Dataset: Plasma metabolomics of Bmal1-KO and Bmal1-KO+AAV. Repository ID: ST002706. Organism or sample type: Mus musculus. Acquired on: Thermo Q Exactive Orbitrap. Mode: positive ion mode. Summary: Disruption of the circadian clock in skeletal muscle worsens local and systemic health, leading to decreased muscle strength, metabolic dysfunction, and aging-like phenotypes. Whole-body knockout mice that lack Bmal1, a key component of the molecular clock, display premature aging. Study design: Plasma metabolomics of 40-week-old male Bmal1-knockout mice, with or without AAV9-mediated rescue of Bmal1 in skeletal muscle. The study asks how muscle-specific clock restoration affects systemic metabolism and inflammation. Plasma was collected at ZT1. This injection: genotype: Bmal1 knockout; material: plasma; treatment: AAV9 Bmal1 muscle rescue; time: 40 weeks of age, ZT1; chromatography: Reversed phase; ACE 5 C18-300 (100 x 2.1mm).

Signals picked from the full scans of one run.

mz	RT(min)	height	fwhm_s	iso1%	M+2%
398.325	14.44	3.6e5	4	24	-
269.246	14.46	1.8e5	3	19	-
89.507	14.48	3.1e5	10	-	-
336.310	14.50	3.9e5	4	21	-
151.096	14.50	3.7e5	4	7	-
89.507	14.55	3.2e5	4	-	-
119.090	14.55	1.6e5	63	-	-
255.231	14.59	1.2e5	31	-	-
227.200	14.59	5.1e5	5	14	-
89.507	14.59	3.8e5	4	-	-
297.241	14.61	1.2e5	11	-	-
614.482	14.62	1.2e5	5	36	-
107.070	14.62	1.5e5	4	-	-
89.507	14.63	3.8e5	2	-	-
84.064	14.63	2.0e5	50	-	-
504.305	14.63	1.5e5	3	25	-
353.267	14.64	5.3e5	3	21	-
277.179	14.64	1.6e5	3	22	-
89.507	14.66	4.4e5	2	-	-
570.456	14.68	2.8e5	5	34	9
184.073	14.68	1.1e5	5	-	-
310.161	14.68	2.0e5	5	37	-
319.283	14.69	1.9e5	7	21	-
163.075	14.71	7.1e5	7	10	-
828.549	14.71	4.9e5	48	49	27
343.153	14.71	4.7e5	7	22	-
360.179	14.71	1.7e5	6	25	-
781.553	14.71	1.6e5	39	-	-
365.134	14.71	1.5e5	7	-	-
468.388	14.71	1.3e5	4	24	-
330.335	14.72	3.7e5	4	23	-
448.341	14.73	1.5e5	4	36	-
508.339	14.73	1.3e5	3	26	-
780.549	14.74	3.2e5	47	-	-
526.430	14.74	6.2e5	5	31	7
89.507	14.77	4.6e5	6	-	-
832.582	14.79	6.3e5	29	56	-
140.068	14.80	8.1e5	7	6	-
389.267	14.80	5.3e5	35	26	-
756.551	14.80	4.4e5	11	44	-
550.385	14.80	3.7e5	4	31	6
804.550	14.80	2.2e5	46	58	-
371.257	14.80	1.9e5	33	35	-
854.566	14.80	1.9e5	19	55	-
90.507	14.80	1.4e5	20	-	-
732.551	14.80	1.3e5	4	35	-
744.549	14.80	1.3e5	3	38	-
223.096	14.80	1.1e5	4	-	-
104.107	14.82	8.4e5	3	7	-
165.091	14.82	1.8e5	5	-	-
190.049	14.82	1.1e5	4	-	-
91.054	14.82	2.2e5	3	-	-
335.124	14.82	1.4e5	3	22	-
301.140	14.83	3.9e5	4	18	-
90.507	14.84	1.4e5	3	-	-
483.407	14.84	3.5e5	5	-	-
424.340	14.84	6.3e5	3	29	5
465.377	14.84	1.2e5	5	-	-
275.257	14.85	2.8e5	4	23	-
84.064	14.85	2.5e5	5	-	-
330.674	14.86	2.2e5	5	-	-
331.675	14.86	1.8e5	6	38	-
320.167	14.87	2.0e5	4	32	-
468.343	14.87	1.8e5	3	-	-
524.685	14.87	1.8e5	4	32	-
302.175	14.87	1.8e5	6	-	-
380.337	14.87	1.5e5	4	27	-
309.163	14.87	1.3e5	5	-	-
290.667	14.87	1.2e5	2	-	-
524.055	14.87	1.7e5	3	-	-
551.330	14.87	4.0e5	5	68	-
311.162	14.88	2.4e5	6	-	-
552.329	14.88	1.8e5	4	-	-
281.661	14.88	1.4e5	5	-	-
439.381	14.89	4.9e5	5	-	-
303.192	14.89	1.4e5	4	-	-
89.507	14.89	4.7e5	1	-	-
309.664	14.89	1.2e5	5	-	-
239.148	14.89	1.2e5	5	-	-
90.507	14.90	1.1e5	1	-	-
443.334	14.90	1.8e5	5	27	-
421.350	14.91	1.8e5	5	-	-
562.325	14.92	2.7e5	9	-	-
89.507	14.92	5.4e5	2	-	-
84.064	14.92	2.5e5	3	-	-
480.156	14.93	1.2e5	3	43	28
445.118	14.93	1.5e5	3	47	35
463.129	14.94	2.0e5	3	47	31
113.964	14.94	1.6e5	75	-	-
336.309	14.95	1.3e5	3	-	-
329.268	14.95	6.6e5	3	20	-
311.257	14.95	2.3e5	3	-	-
302.656	14.96	1.3e5	5	26	-
237.221	14.96	1.2e5	3	-	-
84.064	14.96	2.0e5	2	-	-
572.367	14.97	5.6e5	4	29	-
377.325	14.97	5.1e5	5	25	-
195.122	14.97	2.8e5	6	-	-
90.507	14.97	1.5e5	2	-	-
399.307	14.97	1.3e5	5	27	-
89.507	14.98	5.8e5	4	-	-
84.064	14.99	2.1e5	10	-	-
97.515	15.00	1.8e5	49	-	-
90.507	15.00	1.5e5	2	-	-
828.549	15.00	3.5e5	33	55	28
854.566	15.00	1.4e5	18	55	-
89.507	15.01	5.4e5	1	-	-
403.283	15.03	1.4e5	3	33	-
90.507	15.03	1.3e5	1	-	-
89.507	15.04	5.5e5	3	-	-
90.507	15.04	1.3e5	2	-	-
275.257	15.05	2.0e5	3	18	-
151.096	15.05	7.7e5	5	-	-
333.299	15.05	3.9e5	5	-	-
351.329	15.05	2.5e5	5	-	-
146.980	15.06	1.4e5	112	-	-
90.507	15.08	1.7e5	2	-	-
399.307	15.08	1.1e5	3	-	-
89.507	15.08	5.7e5	3	-	-
141.958	15.12	2.6e5	49	-	-
89.507	15.13	5.6e5	7	-	-
241.215	15.13	1.7e5	9	16	-
379.283	15.15	2.2e5	3	29	-
84.064	15.15	1.8e5	1	-	-
111.117	15.16	6.3e5	3	9	-
403.231	15.16	1.6e5	3	24	-
99.014	15.16	1.5e5	51	-	-
304.247	15.17	1.7e5	2	25	-
287.221	15.17	1.5e5	3	-	-
417.335	15.17	3.8e5	3	29	-
289.273	15.17	2.0e5	6	-	-
107.070	15.19	3.3e5	5	-	-
306.299	15.19	1.6e5	6	-	-
182.985	15.19	8.8e5	55	7	-
144.982	15.19	3.2e5	108	-	-
311.255	15.19	1.2e5	5	-	-
110.522	15.22	6.1e5	82	-	-
109.023	15.22	4.1e5	83	-	-
109.522	15.22	3.9e5	128	-	-
154.990	15.22	2.9e5	84	-	-
90.507	15.22	1.6e5	8	-	-
576.401	15.22	1.1e5	5	-	-
205.105	15.24	4.9e5	3	27	-
206.105	15.24	1.4e5	3	27	-
217.632	15.24	1.1e5	3	33	-
225.618	15.25	7.9e5	3	24	-
140.068	15.25	7.9e5	23	6	-
245.226	15.25	5.8e5	3	19	-
246.131	15.25	2.3e5	3	27	-
226.618	15.25	2.2e5	3	20	-
382.243	15.25	1.9e5	2	47	-
247.131	15.25	1.5e5	3	30	-
281.246	15.25	1.3e5	3	-	-
300.289	15.26	1.4e5	3	-	-
89.507	15.27	5.5e5	3	-	-
510.390	15.27	1.8e5	8	-	-
540.446	15.27	1.6e5	7	-	-
84.064	15.27	2.1e5	7	-	-
89.507	15.29	5.4e5	3	-	-
90.507	15.30	1.4e5	1	-	-
405.299	15.30	1.1e5	3	28	-
84.064	15.33	1.8e5	3	-	-
90.507	15.33	1.5e5	3	-	-
496.419	15.35	3.1e5	6	33	7
98.014	15.35	1.8e5	111	-	-
99.014	15.35	1.4e5	13	-	-
99.512	15.36	3.8e5	135	-	-
89.507	15.36	5.7e5	4	-	-
90.507	15.36	1.9e5	1	-	-
264.239	15.40	1.2e5	3	-	-
89.507	15.41	4.9e5	1	-	-
84.064	15.41	2.0e5	8	-	-
245.225	15.41	1.1e5	3	-	-
225.618	15.41	2.2e5	3	26	-
205.105	15.41	1.5e5	3	30	-
90.507	15.41	1.5e5	3	-	-
263.236	15.42	6.2e5	3	-	-
337.272	15.42	3.2e5	3	-	-
452.393	15.42	6.6e5	7	28	6
303.231	15.44	2.3e5	3	24	-
89.507	15.44	4.9e5	2	-	-
90.507	15.45	1.5e5	2	-	-
650.437	15.45	2.1e5	8	38	10
228.231	15.47	1.2e5	4	17	-
89.507	15.48	4.7e5	2	-	-
226.158	15.49	1.2e5	3	-	-
352.319	15.50	1.7e5	4	25	-
90.507	15.51	1.7e5	2	-	-
391.340	15.52	2.4e5	7	-	-
408.367	15.52	9.6e5	7	23	5
560.367	15.52	1.3e5	6	-	-
84.064	15.53	1.8e5	2	-	-
90.507	15.56	1.6e5	3	-	-
280.234	15.57	1.9e5	3	-	-
89.507	15.57	4.8e5	4	-	-
333.150	15.58	1.9e5	3	23	47
279.231	15.58	9.1e5	3	-	-
251.046	15.60	1.7e5	4	13	-
99.014	15.60	1.3e5	19	-	-
255.231	15.61	1.1e5	11	23	-
369.302	15.61	1.1e5	7	22	-
347.314	15.62	1.8e5	7	26	-
364.341	15.62	7.1e5	7	23	4
151.096	15.62	4.6e5	7	6	-
84.064	15.65	2.1e5	4	-	-
391.340	15.67	1.5e5	4	-	-
90.507	15.67	1.5e5	2	-	-
371.314	15.68	7.2e5	9	23	4
388.341	15.69	1.4e5	9	-	-
400.341	15.73	7.9e5	5	27	4
704.576	15.73	1.9e5	68	-	-
90.507	15.73	1.6e5	4	-	-
100.510	15.74	1.3e5	107	-	-
107.070	15.75	1.9e5	7	-	-
406.747	15.76	2.7e5	36	-	-
554.174	15.78	2.7e5	3	55	35
371.100	15.78	1.9e5	3	35	20
407.248	15.80	1.4e5	36	-	-
703.573	15.81	4.2e5	68	-	-
90.507	15.82	1.5e5	4	-	-
343.285	15.84	3.0e5	37	13	-
383.165	15.84	1.4e5	3	27	42
311.236	15.85	1.2e5	3	26	-
90.507	15.86	1.5e5	1	-	-
235.205	15.86	1.4e5	4	16	-
343.786	15.87	1.5e5	31	-	-
90.507	15.88	1.6e5	2	-	-
270.278	15.89	1.2e5	3	23	-
90.507	15.90	1.5e5	2	-	-
426.356	15.91	7.6e5	5	28	5
84.064	15.91	2.2e5	3	-	-
331.283	15.93	4.9e5	3	21	-
313.273	15.93	2.7e5	3	-	-
89.507	15.94	3.3e5	4	-	-
84.064	15.94	2.0e5	28	-	-
347.314	15.95	1.2e5	4	-	-
90.507	15.97	1.5e5	5	-	-
89.507	15.97	3.0e5	1	-	-
109.022	15.97	2.3e5	35	-	-
407.748	15.97	1.1e5	29	-	-
89.507	16.01	3.2e5	9	-	-
90.507	16.02	1.6e5	4	-	-
350.177	16.04	1.3e5	3	23	74
255.231	16.05	2.9e5	4	18	-
834.597	16.05	4.3e5	124	-	-
226.626	16.06	1.6e5	3	31	-
359.305	16.07	1.8e5	3	-	-
265.252	16.07	5.7e5	3	18	-
247.139	16.07	1.1e5	3	28	-
287.236	16.08	1.1e5	3	24	-
283.262	16.08	1.1e5	4	22	-
359.165	16.08	1.1e5	4	27	61
256.263	16.08	2.1e5	3	17	-
835.601	16.11	2.2e5	116	-	-
90.507	16.11	1.5e5	3	-	-
332.278	16.13	3.4e5	4	21	-
337.234	16.13	1.2e5	4	22	-
90.507	16.15	1.6e5	4	-	-
282.278	16.18	4.1e5	4	-	-
89.507	16.18	2.4e5	2	-	-
331.283	16.19	1.9e5	4	-	-
89.507	16.20	2.7e5	2	-	-
89.507	16.22	2.5e5	3	-	-
331.262	16.22	1.7e5	3	13	-
90.507	16.22	1.6e5	2	-	-
90.507	16.23	1.5e5	3	-	-
578.416	16.26	2.2e5	8	37	8
89.507	16.27	2.5e5	9	-	-
108.518	16.28	1.1e5	32	-	-
339.288	16.31	2.1e5	4	24	-
104.107	16.31	1.1e5	8	-	-
357.299	16.32	6.2e5	4	23	4
90.507	16.32	1.5e5	2	-	-
335.165	16.33	2.2e5	4	21	-
376.192	16.33	1.5e5	5	33	-
263.236	16.33	6.0e5	4	21	-
337.166	16.33	3.3e5	5	20	38
574.383	16.33	3.3e5	7	32	-
828.548	16.33	2.2e5	5	56	-
796.521	16.33	1.5e5	7	44	27
856.578	16.33	1.1e5	5	49	-
140.068	16.34	7.0e5	3	5	-
90.507	16.35	1.6e5	1	-	-
462.360	16.35	1.5e5	25	-	-
442.406	16.36	3.3e5	95	32	-
90.507	16.38	1.4e5	2	-	-
90.507	16.41	1.6e5	2	-	-
89.507	16.43	2.0e5	1	-	-
90.507	16.44	1.7e5	5	-	-
89.507	16.45	2.2e5	1	-	-
269.225	16.45	9.0e5	3	22	-
89.507	16.49	2.0e5	4	-	-
90.507	16.56	1.7e5	7	-	-
331.262	16.57	3.4e5	3	30	-
383.366	16.61	2.5e5	37	34	-
90.507	16.65	1.6e5	2	-	-
307.262	16.67	1.1e5	3	19	-
391.283	16.69	5.3e5	10	26	5
90.507	16.70	1.7e5	5	-	-
367.332	16.73	1.3e5	46	-	-
836.608	16.73	1.2e5	101	-	-
628.193	16.76	3.0e5	3	57	44
789.611	16.79	1.2e5	125	-	-
84.064	16.80	3.2e5	14	-	-
229.198	16.82	2.0e5	3	-	-
208.169	16.82	1.8e5	3	-	-
244.190	16.82	2.7e5	3	14	-
209.153	16.82	1.6e5	3	13	-
408.307	16.82	1.6e5	3	25	-
198.185	16.82	1.2e5	3	-	-
84.064	16.83	3.6e5	1	-	-
123.092	16.83	1.2e5	109	-	-
317.304	16.84	1.8e5	3	17	-
84.064	16.85	3.6e5	1	-	-
90.507	16.85	1.8e5	9	-	-
111.522	16.85	2.3e5	125	-	-
113.017	16.85	1.6e5	125	-	-
830.565	16.86	4.6e5	42	52	-
678.469	16.86	1.2e5	7	-	-
186.980	16.88	1.3e5	31	-	-
230.139	16.88	1.8e5	39	-	-
165.113	16.88	1.4e5	38	-	-
171.149	16.90	1.3e5	127	-	-
101.071	16.91	6.8e5	25	-	-
131.533	16.91	5.6e5	19	-	-
247.166	16.91	3.9e5	40	-	-
105.042	16.91	2.3e5	11	-	-
97.076	16.91	1.6e5	24	-	-
90.507	16.91	1.7e5	3	-	-
761.579	16.94	4.6e5	97	22	-
132.531	16.94	2.4e5	19	-	-
90.507	16.95	1.7e5	2	-	-
112.018	16.95	1.0e6	149	-	-
84.064	16.96	4.3e5	4	-	-
812.605	16.97	1.5e5	31	-	-
120.025	16.97	1.2e5	68	-	-
312.325	16.97	1.1e5	5	-	-
184.985	16.97	3.4e5	36	-	-
772.582	16.97	1.5e5	59	-	-
96.056	17.01	5.0e5	2	-	-
122.071	17.01	4.9e5	2	-	-
95.061	17.01	4.3e5	2	-	-
149.094	17.01	3.8e5	2	-	-
84.064	17.01	3.6e5	3	-	-
181.108	17.01	3.5e5	1	-	-
183.087	17.01	2.3e5	1	-	-
154.097	17.01	2.3e5	2	-	-
138.102	17.01	2.2e5	1	-	-
141.065	17.01	2.1e5	1	-	-
166.097	17.01	1.9e5	2	-	-
111.117	17.01	1.6e5	6	-	-
74.048	17.01	1.4e5	2	-	-
157.085	17.01	1.3e5	2	-	-
162.090	17.01	1.2e5	2	-	-
142.061	17.01	1.2e5	1	-	-
110.071	17.01	1.1e5	30	-	-
96.068	17.01	1.1e5	1	-	-
149.082	17.02	9.2e5	3	-	-
112.063	17.02	5.6e5	3	-	-
167.092	17.02	4.7e5	4	-	-
204.137	17.02	1.5e5	2	-	-
108.068	17.02	1.2e5	2	-	-
84.045	17.02	1.1e5	6	-	-
165.076	17.02	3.4e5	2	-	-
74.061	17.02	1.1e5	4	-	-
109.064	17.02	1.4e5	2	-	-
97.040	17.02	1.2e5	5	-	-
136.086	17.03	8.5e5	4	6	-
125.071	17.03	7.5e5	6	-	-
138.066	17.03	6.3e5	3	-	-
115.050	17.03	6.0e5	6	-	-
120.056	17.03	5.3e5	4	-	-
94.053	17.03	2.6e5	2	-	-
220.118	17.03	2.5e5	3	-	-
176.105	17.03	2.1e5	2	-	-
127.050	17.03	1.9e5	2	-	-
202.108	17.03	8.3e5	4	10	-
137.082	17.03	3.2e5	4	-	-
154.060	17.03	2.1e5	3	-	-
152.081	17.03	1.3e5	2	-	-
83.050	17.04	1.5e5	5	-	-
169.084	17.05	1.6e5	5	-	-
137.094	17.05	5.4e5	4	-	-
124.126	17.05	1.4e5	1	-	-
107.060	17.06	4.2e5	5	-	-
161.082	17.06	6.7e5	5	7	-
98.048	17.06	3.9e5	5	-	-
126.066	17.07	5.8e5	5	-	-
124.083	17.11	5.2e5	1	-	-
85.029	17.48	1.1e5	21	-	-
